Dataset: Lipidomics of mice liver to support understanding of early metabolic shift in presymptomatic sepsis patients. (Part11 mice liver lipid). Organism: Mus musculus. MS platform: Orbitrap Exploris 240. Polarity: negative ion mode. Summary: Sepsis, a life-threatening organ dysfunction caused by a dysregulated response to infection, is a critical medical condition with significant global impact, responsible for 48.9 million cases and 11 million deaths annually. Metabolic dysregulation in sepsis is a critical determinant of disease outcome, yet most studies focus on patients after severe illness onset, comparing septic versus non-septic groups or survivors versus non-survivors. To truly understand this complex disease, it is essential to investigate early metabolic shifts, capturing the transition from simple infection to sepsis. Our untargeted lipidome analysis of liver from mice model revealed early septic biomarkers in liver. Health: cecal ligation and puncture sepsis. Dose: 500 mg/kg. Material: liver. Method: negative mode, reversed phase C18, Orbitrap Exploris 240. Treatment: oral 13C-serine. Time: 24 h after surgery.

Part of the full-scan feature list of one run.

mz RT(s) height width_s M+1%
543.224 64 5.9e4 5 -
632.318 64 3.2e5 4 47
319.228 64 3.2e5 3 16
553.048 64 3.2e5 3 43
571.973 64 2.1e5 3 -
547.073 64 1.9e5 3 51
203.087 64 1.9e5 10 -
507.938 64 1.6e5 5 -
554.302 64 1.4e5 3 -
515.957 64 1.2e5 3 -
616.292 64 1.1e5 3 -
573.970 64 1.0e5 3 -
544.997 64 1.0e5 3 38
525.986 64 1.0e5 3 -
892.233 64 9.7e4 3 -
700.306 64 8.5e4 3 -
519.078 64 8.5e4 3 -
497.910 64 8.0e4 3 -
465.247 64 7.7e4 10 -
509.936 64 7.2e4 5 -
583.002 64 6.6e4 3 -
684.259 64 6.1e4 3 -
630.236 65 1.5e5 3 26
568.266 65 1.1e5 3 -
698.223 65 7.8e4 3 -
560.819 65 7.8e4 17 -
535.019 66 7.7e4 4 -
526.294 67 6.6e4 3 35
606.236 67 5.6e4 3 -
528.273 68 9.4e4 3 -
609.038 69 6.3e4 3 -
590.346 70 2.2e5 4 31
549.054 74 5.5e4 3 -
507.975 75 1.6e5 3 36
283.031 75 8.5e4 4 -
497.946 75 7.3e4 4 32
518.004 75 6.4e4 3 -
473.283 76 1.3e5 4 -
489.260 79 8.7e4 3 -
533.058 80 2.9e5 3 37
521.991 80 2.4e5 5 35
563.069 80 2.1e5 3 40
313.054 80 1.1e5 9 -
212.946 80 6.4e4 17 -
662.259 80 6.3e4 3 -
246.965 80 6.0e4 11 -
225.002 80 5.7e4 4 -
530.301 80 3.3e5 4 32
592.293 80 3.1e5 4 22
204.974 80 2.8e5 17 -
228.960 80 2.6e5 29 -
203.087 80 2.5e5 4 -
806.262 80 2.4e5 4 37
1035.662 80 2.4e5 3 60
676.305 80 2.4e5 4 37
297.047 80 2.3e5 5 23
254.957 80 2.1e5 14 -
252.997 80 2.1e5 7 -
800.246 80 2.0e5 4 33
868.232 80 1.9e5 4 41
532.019 80 1.8e5 3 40
656.299 80 1.5e5 4 51
271.007 80 1.5e5 8 -
598.289 80 1.4e5 5 -
676.245 80 1.4e5 3 -
465.247 80 1.4e5 5 -
306.937 80 1.4e5 17 -
624.292 80 1.3e5 4 27
557.321 80 1.3e5 5 -
203.074 80 1.2e5 3 -
754.245 80 1.2e5 4 -
654.311 80 1.2e5 4 40
744.229 80 1.0e5 3 -
258.952 80 1.0e5 5 -
373.045 80 1.0e5 3 -
229.874 80 9.8e4 20 -
211.949 80 9.1e4 9 -
728.246 80 9.0e4 4 52
724.287 80 9.0e4 3 -
822.234 80 8.9e4 3 -
786.258 80 8.1e4 3 -
692.278 80 8.0e4 3 -
1103.649 80 7.6e4 3 -
812.216 80 6.7e4 3 -
426.030 80 6.6e4 3 -
553.048 80 6.5e4 5 -
884.203 80 6.2e4 3 -
513.959 80 5.9e4 5 -
318.023 80 5.8e4 5 -
239.949 80 5.6e4 6 -
936.218 81 1.2e5 3 -
660.257 81 1.1e5 4 -
295.043 81 8.2e4 5 -
203.978 81 7.6e4 9 -
744.292 81 6.7e4 4 -
685.254 81 6.5e4 3 -
796.235 81 5.6e4 3 -
274.960 82 7.6e4 7 -
366.911 82 5.8e4 11 -
563.033 82 3.2e5 3 48
